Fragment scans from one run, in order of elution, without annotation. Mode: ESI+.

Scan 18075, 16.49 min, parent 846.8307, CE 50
peak_list <- data.frame(MZ = c(429.2208, 527.2787, 553.3044, 654.3557, 768.4529, 810.4363),
  h = c(69, 73, 76, 100, 94, 77))

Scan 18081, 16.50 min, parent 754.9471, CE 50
peak_list <- data.frame(MZ = c(175.0133, 445.8954, 469.8508),
  h = c(93, 99, 100))

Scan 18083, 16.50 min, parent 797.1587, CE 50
peak_list <- data.frame(MZ = c(400.1633, 405.2274, 412.2202, 441.1978, 467.1845, 538.2259, 553.3099, 554.2941, 592.3198, 607.3537, 621.3442, 637.3199, 654.3567, 655.3604, 656.3677, 693.3929, 696.3533, 700.1479, 708.3500, 726.3802, 749.4438, 767.4393, 768.4450, 772.4254, 772.9339, 773.4192, 791.4122),
  h = c(18, 19, 22, 21, 28, 28, 50, 20, 21, 19, 24, 31, 100, 40, 19, 18, 18, 23, 19, 20, 25, 77, 34, 40, 33, 17, 18))

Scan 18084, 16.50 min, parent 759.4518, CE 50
peak_list <- data.frame(MZ = c(416.5129, 418.2122, 460.6550, 467.1883, 472.8525, 545.7789, 551.9999, 553.3071, 554.3031, 597.1383, 597.3004, 623.3195, 639.1476, 641.3755, 694.8094, 697.9819, 734.1133, 756.0595, 756.2161),
  h = c(75, 80, 76, 77, 67, 81, 74, 68, 72, 69, 76, 80, 68, 73, 66, 100, 68, 79, 69))

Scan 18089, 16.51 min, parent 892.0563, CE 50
peak_list <- data.frame(MZ = c(553.3098, 634.3600, 654.3624, 655.3549, 664.3441, 693.3764, 767.4455, 888.4248),
  h = c(52, 30, 100, 45, 34, 34, 95, 52))

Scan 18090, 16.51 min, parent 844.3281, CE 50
peak_list <- data.frame(MZ = c(524.2697, 553.3142, 654.3589, 767.4415),
  h = c(47, 75, 100, 56))

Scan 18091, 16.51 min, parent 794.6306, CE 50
peak_list <- data.frame(MZ = c(423.9453, 452.3401, 457.4384, 481.2035, 514.1562, 532.6755, 634.1738, 730.7842, 735.7817, 765.5112),
  h = c(76, 81, 79, 78, 91, 83, 88, 91, 86, 100))

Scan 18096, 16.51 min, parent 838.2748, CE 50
peak_list <- data.frame(MZ = c(110.0713, 120.0811, 268.0826, 399.0135),
  h = c(100, 30, 27, 30))

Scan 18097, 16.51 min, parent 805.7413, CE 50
peak_list <- data.frame(MZ = c(503.9468, 627.3104),
  h = c(87, 100))

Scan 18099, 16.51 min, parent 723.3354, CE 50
peak_list <- data.frame(MZ = c(607.1893),
  h = c(100))

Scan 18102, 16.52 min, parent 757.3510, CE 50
peak_list <- data.frame(MZ = c(427.7416, 467.1890, 514.2580, 524.2468, 539.7652, 553.3123, 608.3429, 610.3249, 636.8523, 654.3610, 686.5626, 742.4078),
  h = c(37, 45, 31, 33, 30, 43, 33, 31, 37, 100, 31, 37))

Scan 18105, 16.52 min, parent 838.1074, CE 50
peak_list <- data.frame(MZ = c(110.0715, 153.4706, 228.4274, 328.3163, 356.5110),
  h = c(100, 32, 38, 35, 35))

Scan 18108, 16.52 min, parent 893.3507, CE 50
peak_list <- data.frame(MZ = c(446.2199, 654.3558, 767.4467),
  h = c(30, 93, 100))

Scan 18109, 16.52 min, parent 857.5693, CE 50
peak_list <- data.frame(MZ = c(726.3997, 772.4391, 854.0156),
  h = c(80, 89, 100))

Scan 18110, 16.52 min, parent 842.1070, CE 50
peak_list <- data.frame(MZ = c(405.2288, 417.2181, 441.1918, 445.2106, 466.2743, 467.1889, 477.2557, 524.2441, 528.2556, 538.2228, 553.3020, 554.2841, 565.3406, 592.3243, 636.8509, 637.3292, 654.3647, 655.3589, 749.4377, 750.4355, 767.4458, 768.4537, 772.9244, 791.4210, 806.4359, 807.4271, 820.4872, 829.4474),
  h = c(28, 30, 29, 37, 32, 49, 30, 41, 33, 45, 41, 33, 26, 35, 31, 55, 100, 47, 40, 33, 96, 47, 37, 44, 28, 33, 57, 29))

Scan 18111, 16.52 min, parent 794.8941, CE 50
peak_list <- data.frame(MZ = c(403.5004, 403.5657, 404.3452, 424.8923, 449.2807, 455.9766, 471.9130, 473.4932, 487.9159, 508.3828, 550.1452, 630.2015, 633.7858, 655.2585, 669.4455, 671.1810, 682.1147, 733.7686),
  h = c(79, 98, 75, 81, 72, 85, 84, 83, 84, 92, 78, 76, 79, 100, 77, 82, 80, 96))

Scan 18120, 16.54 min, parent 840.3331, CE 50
peak_list <- data.frame(MZ = c(654.3619, 767.4365, 804.4303),
  h = c(84, 100, 84))

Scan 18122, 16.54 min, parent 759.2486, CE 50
peak_list <- data.frame(MZ = c(752.9009),
  h = c(100))

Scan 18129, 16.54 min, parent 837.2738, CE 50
peak_list <- data.frame(MZ = c(110.0710, 129.1019, 138.5929, 286.6064, 582.4659),
  h = c(100, 27, 18, 19, 19))

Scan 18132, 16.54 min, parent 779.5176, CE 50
peak_list <- data.frame(MZ = c(1185.4681, 2013.3229),
  h = c(88, 100))

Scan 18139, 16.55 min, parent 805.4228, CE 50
peak_list <- data.frame(MZ = c(541.3660, 749.0594),
  h = c(81, 100))

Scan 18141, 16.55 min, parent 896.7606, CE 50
peak_list <- data.frame(MZ = c(654.3558, 767.4369, 894.6593),
  h = c(100, 84, 75))

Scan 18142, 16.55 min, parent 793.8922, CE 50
peak_list <- data.frame(MZ = c(84.0802, 110.0711, 384.0703, 765.7593),
  h = c(60, 100, 48, 53))

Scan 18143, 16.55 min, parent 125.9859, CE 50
peak_list <- data.frame(MZ = c(84.9598, 99.8669, 108.0443),
  h = c(100, 63, 66))

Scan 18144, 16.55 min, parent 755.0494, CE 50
peak_list <- data.frame(MZ = c(110.0714, 134.9946, 424.1945, 497.7188, 527.4586),
  h = c(100, 71, 75, 81, 75))

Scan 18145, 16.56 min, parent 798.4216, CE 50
peak_list <- data.frame(MZ = c(471.2542, 577.6088, 654.3602, 732.3981, 739.3976, 767.4406, 788.1613, 798.4327),
  h = c(36, 33, 70, 47, 34, 55, 34, 100))

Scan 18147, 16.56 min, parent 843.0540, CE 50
peak_list <- data.frame(MZ = c(417.2047, 531.8643, 654.3562, 767.4437, 795.4493),
  h = c(27, 30, 74, 100, 35))

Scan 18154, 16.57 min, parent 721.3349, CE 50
peak_list <- data.frame(MZ = c(519.6914, 654.3563),
  h = c(84, 100))

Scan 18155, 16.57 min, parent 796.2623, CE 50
peak_list <- data.frame(MZ = c(428.8712, 654.3569, 685.1472, 767.4355),
  h = c(76, 100, 72, 86))

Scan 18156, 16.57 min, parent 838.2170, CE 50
peak_list <- data.frame(MZ = c(574.1739),
  h = c(100))

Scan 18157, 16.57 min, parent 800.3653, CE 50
peak_list <- data.frame(MZ = c(795.2646, 798.4209),
  h = c(89, 100))

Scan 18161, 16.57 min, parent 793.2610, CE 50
peak_list <- data.frame(MZ = c(96.2150, 106.7727, 110.0715, 134.4576, 342.7524, 508.3206),
  h = c(95, 68, 100, 93, 71, 78))

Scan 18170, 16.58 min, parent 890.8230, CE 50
peak_list <- data.frame(MZ = c(400.1636, 412.2209, 466.2764, 467.1888, 497.2163, 524.2486, 538.2277, 546.2596, 553.3112, 554.2902, 621.3475, 637.3320, 654.3566, 655.3604, 656.3685, 749.4431, 767.4429, 768.4503, 772.4268, 772.9316, 791.4134, 795.4237, 813.4213, 820.4777, 839.4406, 866.5048),
  h = c(23, 24, 24, 35, 20, 25, 27, 23, 46, 27, 20, 33, 100, 35, 26, 33, 98, 37, 31, 23, 21, 25, 27, 37, 19, 45))

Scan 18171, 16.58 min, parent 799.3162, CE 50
peak_list <- data.frame(MZ = c(467.1856, 553.3112, 654.3492, 660.3657, 671.6210, 749.4142, 767.4483),
  h = c(70, 84, 64, 70, 72, 62, 100))

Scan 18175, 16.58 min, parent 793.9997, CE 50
peak_list <- data.frame(MZ = c(84.0812, 100.0902, 110.0711, 122.1534, 165.9929, 221.1034, 697.2114),
  h = c(87, 55, 100, 63, 57, 62, 65))

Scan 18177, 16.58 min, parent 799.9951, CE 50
peak_list <- data.frame(MZ = c(654.3554),
  h = c(100))

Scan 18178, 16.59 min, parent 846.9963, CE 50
peak_list <- data.frame(MZ = c(654.3561, 767.4379),
  h = c(100, 83))

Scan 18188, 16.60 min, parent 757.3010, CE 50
peak_list <- data.frame(MZ = c(400.1624, 407.1991, 467.1850, 524.2492, 538.2248, 542.3019, 553.3087, 636.8470, 637.3344, 654.3580, 735.6002, 749.4376),
  h = c(30, 29, 35, 38, 37, 35, 32, 40, 50, 100, 36, 36))

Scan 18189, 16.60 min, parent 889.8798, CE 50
peak_list <- data.frame(MZ = c(445.2129, 524.2424, 553.3111, 654.3608, 749.4507, 750.4353, 767.4490, 772.4284, 772.9225, 773.4525, 866.5251),
  h = c(34, 35, 61, 70, 55, 34, 100, 50, 49, 34, 38))

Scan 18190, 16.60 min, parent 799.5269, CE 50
peak_list <- data.frame(MZ = c(654.3573, 767.4403),
  h = c(100, 77))

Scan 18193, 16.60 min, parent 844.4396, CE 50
peak_list <- data.frame(MZ = c(425.2047, 654.3592, 693.3825),
  h = c(86, 100, 94))

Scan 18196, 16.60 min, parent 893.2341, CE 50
peak_list <- data.frame(MZ = c(400.1620, 528.2451, 654.3523, 664.3623, 726.3845, 742.4015, 767.4453, 768.4527, 813.4262),
  h = c(48, 33, 67, 34, 40, 38, 100, 50, 41))

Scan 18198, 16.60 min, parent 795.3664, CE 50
peak_list <- data.frame(MZ = c(84.0805, 110.0711, 133.0602, 173.0924, 348.6862, 370.9054, 393.3872, 406.3549, 513.3529, 792.4127),
  h = c(49, 100, 47, 49, 46, 52, 51, 46, 46, 51))

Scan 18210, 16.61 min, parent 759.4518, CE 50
peak_list <- data.frame(MZ = c(539.6626, 649.8407, 756.9545),
  h = c(65, 81, 100))

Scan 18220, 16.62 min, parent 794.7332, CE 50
peak_list <- data.frame(MZ = c(84.0813, 91.0072, 98.0965, 110.0711, 296.2109, 378.6502),
  h = c(65, 63, 63, 100, 78, 85))

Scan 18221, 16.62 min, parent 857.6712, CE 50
peak_list <- data.frame(MZ = c(724.6141),
  h = c(100))

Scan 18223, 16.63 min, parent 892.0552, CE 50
peak_list <- data.frame(MZ = c(466.2897, 477.2390, 484.2846, 538.2285, 553.3079, 554.3036, 593.3318, 654.3578, 655.3637, 693.3724, 721.4152, 763.3990, 767.4496, 768.4532, 820.4774, 839.4388),
  h = c(22, 27, 37, 54, 68, 25, 33, 88, 33, 28, 28, 37, 100, 59, 50, 34))

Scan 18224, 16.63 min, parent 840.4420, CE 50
peak_list <- data.frame(MZ = c(404.1733, 553.3115, 654.3595, 767.4442),
  h = c(40, 53, 74, 100))

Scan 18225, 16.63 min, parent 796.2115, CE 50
peak_list <- data.frame(MZ = c(729.2755, 767.4477),
  h = c(70, 100))

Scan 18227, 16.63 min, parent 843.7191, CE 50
peak_list <- data.frame(MZ = c(630.3423, 664.0735, 728.3793, 767.4360, 818.1954),
  h = c(62, 53, 60, 100, 67))

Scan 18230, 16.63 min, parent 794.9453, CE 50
peak_list <- data.frame(MZ = c(84.0804, 110.0711, 213.1626, 240.8020, 308.1100, 361.0288),
  h = c(70, 100, 58, 54, 56, 53))

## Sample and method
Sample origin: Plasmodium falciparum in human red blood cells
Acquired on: Thermo Orbitrap Exploris 240
This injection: health: infected; time: 8 h; material: red blood cells; strain: PfD7-GFP; treatment: vehicle (DMSO); chromatography: HILIC; Atlantis Premier BEH Z-HILIC (100 x 2.1mm, 1.7um)
Dataset: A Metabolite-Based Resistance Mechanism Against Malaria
